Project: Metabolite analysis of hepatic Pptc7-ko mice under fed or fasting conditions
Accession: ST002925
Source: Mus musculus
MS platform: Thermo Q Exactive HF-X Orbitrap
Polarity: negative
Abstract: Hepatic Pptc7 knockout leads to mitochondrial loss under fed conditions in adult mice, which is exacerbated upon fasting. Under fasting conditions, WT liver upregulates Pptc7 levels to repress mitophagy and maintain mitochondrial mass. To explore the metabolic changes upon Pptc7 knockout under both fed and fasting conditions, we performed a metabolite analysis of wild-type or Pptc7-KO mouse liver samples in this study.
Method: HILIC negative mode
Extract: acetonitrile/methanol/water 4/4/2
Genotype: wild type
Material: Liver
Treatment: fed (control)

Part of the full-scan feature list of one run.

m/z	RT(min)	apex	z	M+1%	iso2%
116.9275	6.26	2.0e6	-	-	-
158.0813	6.26	1.2e6	-	-	-
191.0190	6.27	1.9e6	-	-	-
192.0694	6.27	1.9e6	-	-	-
162.9390	6.27	1.4e6	-	-	-
116.0243	6.29	1.6e6	1	8	-
91.0291	6.29	9.2e5	-	-	-
93.0084	6.32	1.3e6	-	-	-
135.9700	6.34	2.6e6	-	-	-
116.0244	6.34	1.8e6	-	-	-
85.0033	6.34	1.8e6	-	-	-
116.9334	6.34	1.3e6	-	-	-
93.0084	6.34	1.2e6	-	-	-
91.0291	6.34	9.4e5	-	-	-
98.0237	6.35	1.1e6	-	-	-
162.9815	6.36	1.6e6	-	-	-
722.5129	6.36	1.0e6	1	45	11
190.0536	6.39	1.6e6	-	-	-
91.0291	6.41	8.5e5	-	-	-
116.9334	6.43	1.4e6	-	-	-
98.0237	6.43	1.3e6	-	-	-
84.9501	6.44	2.7e6	-	-	-
787.5112	6.46	4.9e5	-	-	-
114.9352	6.48	3.1e6	-	-	-
116.9334	6.48	1.5e6	-	-	-
91.0291	6.48	8.2e5	-	-	-
88.0393	6.48	8.1e5	-	-	-
723.4789	6.48	6.4e5	-	-	-
513.5284	6.48	6.3e5	-	-	-
786.5077	6.49	9.6e5	-	-	-
116.9275	6.51	1.6e6	-	-	-
93.0084	6.53	1.3e6	-	-	-
116.0244	6.55	1.5e6	-	-	-
116.9334	6.55	1.4e6	-	-	-
792.5492	6.56	1.2e6	-	-	-
724.4853	6.56	7.7e5	-	-	-
85.0033	6.57	1.7e6	-	-	-
760.4924	6.59	3.1e6	1	52	-
844.5108	6.59	2.4e6	1	53	-
135.9700	6.59	2.4e6	-	-	-
103.0390	6.59	2.3e6	-	-	-
98.0237	6.59	2.1e6	-	-	-
116.9274	6.59	1.8e6	-	-	-
530.2789	6.59	1.2e6	1	34	-
517.2837	6.59	1.0e6	-	-	-
68.0131	6.59	1.0e6	-	-	-
485.2823	6.59	1.0e6	-	-	-
848.5409	6.59	9.2e5	1	58	-
723.9803	6.59	7.4e5	-	-	-
430.8350	6.59	7.0e5	-	-	-
776.5234	6.59	5.2e5	-	-	-
199.9960	6.60	1.3e6	-	-	-
489.2770	6.60	5.2e5	-	-	-
116.9334	6.63	1.3e6	-	-	-
724.9880	6.63	6.8e5	-	-	-
954.5344	6.63	6.0e5	1	60	-
752.5235	6.63	5.8e5	-	-	-
936.4733	6.63	6.6e5	-	-	-
736.4923	6.66	4.0e6	-	-	-
114.9352	6.66	2.9e6	-	-	-
197.0309	6.66	2.2e6	-	-	-
85.0033	6.66	1.7e6	-	-	-
91.0291	6.66	9.4e5	-	-	-
119.9750	6.67	1.5e6	-	-	-
103.0390	6.68	2.1e6	-	-	-
737.4957	6.69	1.9e6	-	-	-
116.9334	6.69	1.4e6	-	-	-
347.1343	6.69	5.9e5	1	18	-
179.0341	6.69	5.4e5	-	-	-
820.5110	6.70	1.2e6	1	42	-
84.9501	6.71	2.8e6	-	-	-
116.9275	6.71	1.9e6	-	-	-
71.0127	6.71	1.7e6	-	-	-
116.0244	6.73	1.6e6	-	-	-
116.9334	6.73	1.3e6	-	-	-
103.0390	6.76	1.9e6	-	-	-
141.1229	6.78	5.3e5	-	-	-
204.0659	6.80	4.8e5	-	-	-
103.0390	6.83	1.9e6	-	-	-
98.0237	6.83	1.6e6	-	-	-
116.0243	6.83	1.5e6	-	-	-
140.9077	6.83	9.6e5	-	-	-
146.8498	6.83	8.5e5	-	-	-
154.8760	6.83	7.1e5	-	-	-
716.5194	6.85	2.2e6	1	29	8
712.4921	6.85	2.1e6	1	43	-
313.9306	6.85	9.7e5	-	-	-
148.9056	6.85	9.4e5	-	-	-
796.5109	6.85	8.9e5	1	48	-
159.9645	6.86	6.5e5	-	-	-
116.0243	6.89	1.7e6	-	-	-
136.9903	6.89	1.3e6	-	-	-
91.0291	6.89	9.1e5	-	-	-
207.9935	6.92	1.1e6	-	-	-
512.2684	6.92	8.1e5	-	-	-
647.3436	6.92	6.4e5	-	-	-
233.9776	6.94	5.8e5	-	-	-
235.9531	6.94	3.3e6	-	-	-
98.0236	6.94	1.5e6	-	-	-
116.9334	6.94	1.3e6	-	-	-
483.0963	6.94	1.2e6	1	20	-
300.1813	6.94	6.3e5	-	-	-
372.8647	6.94	6.0e5	-	-	-
208.9339	6.94	6.0e5	-	-	-
274.8799	6.94	6.0e5	-	-	-
114.9352	6.95	2.7e6	-	-	-
156.0004	6.95	2.6e6	-	-	-
124.0006	6.95	2.0e6	-	-	-
135.9700	6.95	2.0e6	-	-	-
305.0228	6.95	1.3e6	-	-	-
91.0291	6.95	9.1e5	-	-	-
148.9692	6.95	7.9e5	-	-	-
167.9308	6.95	6.8e5	-	-	-
209.0450	6.95	5.4e5	-	-	-
225.9940	6.95	5.4e5	-	-	-
387.0259	6.95	5.3e5	-	-	-
116.0243	6.96	1.8e6	-	-	-
349.0761	6.96	9.9e5	-	-	-
140.9854	6.96	6.3e5	-	-	-
141.1261	6.96	5.0e5	-	-	-
194.9877	6.96	4.8e5	-	-	-
174.9539	7.00	2.4e6	-	-	-
98.0237	7.00	1.4e6	-	-	-
946.5783	7.00	8.2e5	1	74	-
173.9566	7.01	4.0e6	1	14	-
913.5795	7.01	6.6e5	1	54	-
155.9460	7.01	6.4e5	-	-	-
922.5784	7.01	5.3e5	-	-	-
176.0378	7.03	2.0e6	-	-	-
909.5496	7.04	2.3e6	1	58	-
237.0910	7.04	2.1e6	1	9	-
339.0780	7.04	6.3e5	-	-	-
899.5676	7.04	5.0e5	1	70	-
890.5916	7.05	3.0e6	1	63	-
790.5367	7.05	2.7e6	1	51	22
847.5609	7.05	1.8e6	1	50	29
867.5490	7.05	9.1e5	1	58	-
843.5494	7.05	6.8e5	-	-	-
875.5922	7.05	5.3e5	1	65	-
878.5901	7.05	5.1e5	1	62	-
147.0289	7.06	6.5e5	-	-	-
851.5974	7.06	5.3e5	-	-	-
170.9960	7.07	3.8e6	-	-	-
111.0077	7.07	2.5e6	1	7	-
162.0221	7.07	1.9e6	-	-	-
871.5348	7.07	1.2e6	1	51	-
137.9856	7.07	9.0e5	-	-	-
508.2218	7.07	5.8e5	-	-	-
881.5186	7.07	2.2e6	1	46	-
794.5715	7.07	7.2e5	-	-	-
130.9302	7.07	7.0e5	-	-	-
146.0271	7.09	2.6e6	-	-	-
229.1553	7.09	1.4e6	-	-	-
196.0278	7.10	4.3e6	-	-	-
838.5606	7.10	3.0e6	1	54	-
766.5391	7.10	2.3e6	1	53	-
71.0127	7.10	1.7e6	-	-	-
823.5613	7.10	1.3e6	1	48	-
500.2781	7.10	1.3e6	1	25	-
480.3093	7.10	1.1e6	1	26	-
855.5030	7.10	9.8e5	1	57	-
889.5728	7.10	9.0e5	-	-	-
320.0442	7.10	8.2e5	-	-	-
863.5619	7.10	6.5e5	-	-	-
293.1755	7.10	4.8e5	-	-	-
473.2821	7.10	4.8e5	-	-	-
870.6188	7.11	1.8e6	1	41	20
175.0240	7.11	1.7e6	1	8	-
524.2780	7.11	1.6e6	1	30	-
476.2778	7.11	6.3e5	1	26	-
208.0722	7.11	5.6e5	-	-	-
478.2936	7.11	5.6e5	1	33	-
210.9822	7.11	4.8e5	-	-	-
768.5542	7.12	1.1e6	1	47	-
208.9852	7.13	1.6e6	-	-	-
103.0390	7.13	1.2e6	-	-	-
843.5940	7.14	4.3e6	-	-	-
861.5492	7.14	3.3e6	1	47	-
111.0077	7.14	2.4e6	-	-	-
770.5703	7.14	1.6e6	1	49	16
147.9455	7.14	1.6e6	-	-	-
84.9501	7.14	1.4e6	-	-	-
827.5942	7.14	8.9e5	-	-	-
830.5914	7.14	8.3e5	1	66	23
825.5760	7.14	7.2e5	-	-	-
740.5237	7.14	6.9e5	1	34	-
799.5610	7.15	4.3e6	1	48	-
145.0496	7.15	3.6e6	1	8	-
790.5628	7.15	2.8e6	1	49	-
819.5502	7.15	2.6e6	1	47	-
898.5789	7.15	1.8e6	-	-	-
802.5596	7.15	1.2e6	1	43	-
148.9056	7.15	1.0e6	-	-	-
788.5457	7.15	7.2e5	1	42	-
804.5753	7.15	6.9e5	1	41	-
900.5923	7.15	5.6e5	-	-	-
831.5049	7.15	4.8e5	1	43	-
140.9074	7.17	8.6e5	-	-	-
792.5766	7.18	1.9e6	1	50	-
899.5826	7.18	9.0e5	-	-	-
146.8494	7.18	5.7e5	-	-	-
231.0052	7.18	5.1e5	-	-	-
141.1231	7.19	5.4e5	-	-	-
147.0791	7.19	4.8e5	-	-	-
292.8912	7.20	2.8e6	-	-	-
349.0762	7.20	2.0e6	1	15	-
233.9238	7.20	1.9e6	1	10	-
292.9456	7.20	1.8e6	-	-	-
234.9212	7.20	1.1e6	-	-	-
93.0084	7.20	8.1e5	-	-	-
352.0508	7.20	7.0e5	-	-	-
311.9013	7.20	6.3e5	-	-	-
330.0688	7.20	5.6e5	-	-	-
293.8907	7.20	5.1e5	-	-	-
310.9018	7.21	3.2e6	-	-	-
235.9532	7.21	2.0e6	-	-	-
370.8684	7.21	9.6e5	1	26	21
135.0303	7.21	4.8e5	-	-	-
314.9276	7.24	2.2e6	-	-	-
254.9606	7.24	1.7e6	-	-	-
91.0291	7.24	1.1e6	-	-	-
374.8941	7.24	9.3e5	1	23	14
155.8732	7.24	9.2e5	-	-	-
148.9692	7.24	7.6e5	-	-	-
434.8609	7.24	7.3e5	1	32	-
336.9094	7.24	6.7e5	-	-	-
313.9306	7.24	5.4e5	-	-	-
147.9620	7.24	4.9e5	-	-	-
305.0124	7.26	6.5e5	-	-	-
396.9303	7.26	6.1e5	-	-	-
414.8868	7.26	5.7e5	-	-	-
148.9056	7.27	1.4e6	-	-	-
225.9940	7.27	5.4e5	-	-	-
473.1449	7.29	5.0e5	1	21	-
124.0006	7.30	2.5e6	-	-	-
85.0032	7.30	1.7e6	-	-	-
167.9309	7.30	8.4e5	-	-	-
912.5758	7.30	6.4e5	-	-	-
219.9770	7.30	5.9e5	-	-	-
271.9402	7.30	5.8e5	-	-	-
141.1263	7.30	5.6e5	-	-	-
387.0260	7.30	5.1e5	-	-	-
890.5911	7.34	3.5e6	1	54	-
888.5757	7.34	9.3e5	1	53	-
127.8962	7.36	9.1e5	-	-	-
790.5386	7.37	2.6e6	1	49	20
99.0077	7.37	1.6e6	1	7	-
946.5785	7.37	1.4e6	1	54	22
862.5604	7.37	1.2e6	1	50	-
847.5598	7.37	1.0e6	1	56	29
867.5488	7.37	8.8e5	1	59	-
766.5391	7.38	1.6e6	1	51	-
146.0271	7.38	1.0e6	-	-	-
922.5786	7.38	8.1e5	1	56	-
823.5614	7.38	6.7e5	1	50	27
843.5490	7.38	5.9e5	-	-	-
320.0442	7.38	5.1e5	-	-	-
838.5602	7.39	2.9e6	1	54	-
842.5890	7.41	4.6e6	1	47	-
111.0077	7.41	9.9e5	-	-	-
231.0052	7.41	6.9e5	-	-	-
174.0012	7.41	6.8e5	-	-	-
234.9754	7.42	2.5e6	-	-	-
134.0462	7.42	1.2e6	-	-	-
184.0094	7.42	9.4e5	-	-	-
770.5706	7.42	6.6e5	1	51	-
137.9856	7.42	6.4e5	-	-	-
220.9954	7.42	5.6e5	-	-	-
221.0297	7.42	5.3e5	-	-	-
117.0181	7.42	5.1e5	-	-	-
151.0602	7.42	4.2e6	1	6	-
452.2780	7.42	3.4e6	1	20	3
814.5607	7.42	2.6e6	1	54	-
190.0350	7.42	1.7e6	-	-	-
102.0186	7.42	1.5e6	-	-	-
218.9578	7.42	1.5e6	-	-	-
79.9563	7.42	1.4e6	-	-	-
215.0225	7.42	9.1e5	-	-	-
236.9707	7.42	9.1e5	-	-	-
125.9899	7.42	5.9e5	-	-	-
387.2024	7.42	5.4e5	-	-	-
742.5397	7.43	3.4e6	1	48	27
898.5792	7.43	1.7e6	1	53	-
229.0437	7.43	1.5e6	-	-	-
819.5497	7.43	1.5e6	1	48	-
799.5609	7.43	1.1e6	1	56	-
106.9798	7.43	7.0e5	-	-	-
476.2777	7.43	6.7e5	-	-	-
802.5596	7.43	5.7e5	1	52	-
141.1266	7.43	4.9e5	-	-	-
188.0921	7.43	4.8e5	-	-	-
209.9684	7.45	2.1e6	-	-	-
140.9074	7.45	1.5e6	-	-	-
141.1232	7.45	9.9e5	-	-	-
790.5606	7.45	2.0e6	1	38	-
134.0461	7.46	1.1e6	-	-	-
792.5751	7.46	1.1e6	1	39	-
141.0476	7.46	6.9e5	-	-	-
149.9438	7.47	7.9e5	-	-	-
103.0390	7.48	1.6e6	-	-	-
127.0002	7.49	1.6e6	-	-	-
158.9381	7.49	9.3e5	-	-	-
217.0347	7.49	5.5e5	-	-	-
135.9700	7.50	2.0e6	-	-	-
91.0291	7.50	1.1e6	-	-	-
85.0033	7.51	2.2e6	-	-	-
124.0006	7.51	2.1e6	-	-	-
102.0186	7.51	1.1e6	-	-	-
143.0201	7.52	1.2e6	-	-	-
834.5291	7.53	1.5e6	1	56	18
299.0059	7.54	2.7e6	1	12	-
102.0185	7.54	9.3e5	-	-	-
116.9714	7.54	5.5e5	-	-	-
317.9763	7.55	1.4e6	-	-	-
810.5292	7.55	1.3e6	1	42	20
197.9625	7.55	1.1e6	-	-	-
806.4980	7.55	9.6e5	1	44	26
116.0244	7.56	2.3e6	-	-	-
305.0227	7.56	1.9e6	-	-	-
283.0282	7.56	1.5e6	1	17	13
91.0291	7.56	1.1e6	-	-	-
381.0088	7.56	9.0e5	1	13	-
374.2445	7.56	8.5e5	-	-	-
158.9880	7.56	6.3e5	-	-	-
387.0260	7.56	6.2e5	-	-	-
93.0084	7.56	5.8e5	-	-	-
243.0619	7.57	1.8e6	1	10	-
128.0343	7.57	1.4e6	-	-	-
248.9729	7.57	1.4e6	-	-	-
68.0131	7.57	1.2e6	-	-	-
147.9620	7.57	5.9e5	-	-	-
141.0454	7.58	7.3e5	-	-	-
167.9309	7.60	1.2e6	-	-	-
91.0291	7.61	1.0e6	-	-	-
148.9692	7.62	9.8e5	-	-	-
761.5813	7.64	6.4e5	1	40	-
140.9861	7.65	8.5e5	-	-	-
99.0077	7.67	1.1e6	-	-	-
524.2781	7.67	6.8e5	-	-	-
94.9795	7.68	1.3e6	-	-	-
141.0474	7.68	7.3e5	-	-	-
188.0169	7.69	3.4e6	1	5	-
73.0284	7.69	1.7e6	-	-	-
500.2780	7.69	7.7e5	-	-	-
229.0688	7.69	6.9e5	-	-	-
277.0561	7.69	6.2e5	-	-	-
267.0460	7.69	5.7e5	-	-	-
116.9334	7.70	2.8e6	-	-	-
134.0462	7.70	1.2e6	-	-	-
261.0289	7.70	7.9e5	-	-	-
102.0186	7.71	1.0e6	-	-	-
140.9848	7.71	7.8e5	-	-	-
141.1232	7.72	1.6e6	-	-	-
147.0790	7.72	7.8e5	-	-	-
140.9073	7.73	2.4e6	-	-	-
146.8493	7.73	1.1e6	-	-	-
85.9986	7.73	5.0e5	-	-	-
132.8669	7.74	3.2e6	-	-	-
148.9056	7.74	2.0e6	-	-	-
215.0531	7.74	7.6e5	-	-	-
141.1267	7.74	7.2e5	-	-	-
476.2780	7.74	6.0e5	-	-	-
269.0625	7.74	5.2e5	-	-	-
313.0391	7.74	5.0e5	-	-	-
181.0498	7.75	2.0e6	-	-	-
281.2483	7.75	1.7e6	1	19	-
242.0778	7.75	9.9e5	1	14	-
285.0936	7.75	6.5e5	-	-	-
279.2327	7.77	1.3e6	-	-	-
205.9624	7.77	8.8e5	-	-	-
262.9894	7.78	1.5e6	-	-	-
359.0271	7.78	6.0e5	-	-	-
373.0598	7.78	5.2e5	-	-	-
281.0512	7.79	4.4e6	1	12	-
247.0132	7.79	4.2e6	-	-	-
524.2780	7.79	2.4e6	1	39	-
177.9562	7.79	1.8e6	-	-	-
283.0409	7.79	9.5e5	-	-	-
179.9545	7.79	9.2e5	-	-	-
253.2169	7.79	8.2e5	-	-	-
389.0375	7.79	7.6e5	-	-	-
395.0545	7.79	5.4e5	-	-	-
148.9056	7.80	2.0e6	-	-	-
500.2778	7.80	1.5e6	1	29	-
88.4083	7.80	6.1e5	-	-	-
277.0238	7.81	3.4e6	-	-	-
307.0345	7.81	3.3e6	1	9	-
243.9676	7.81	3.3e6	-	-	-
222.0108	7.81	2.8e6	-	-	-
261.0463	7.81	2.5e6	1	17	-
313.0515	7.81	2.4e6	-	-	-
214.8321	7.81	2.4e6	-	-	-
217.0112	7.81	2.2e6	-	-	-
212.8341	7.81	2.2e6	-	-	-
148.9902	7.81	1.6e6	-	-	-
419.0479	7.81	1.0e6	-	-	-
216.8298	7.81	9.6e5	-	-	-
425.0651	7.81	8.8e5	-	-	-
608.3563	7.81	7.6e5	-	-	-
111.0190	7.81	7.2e5	-	-	-
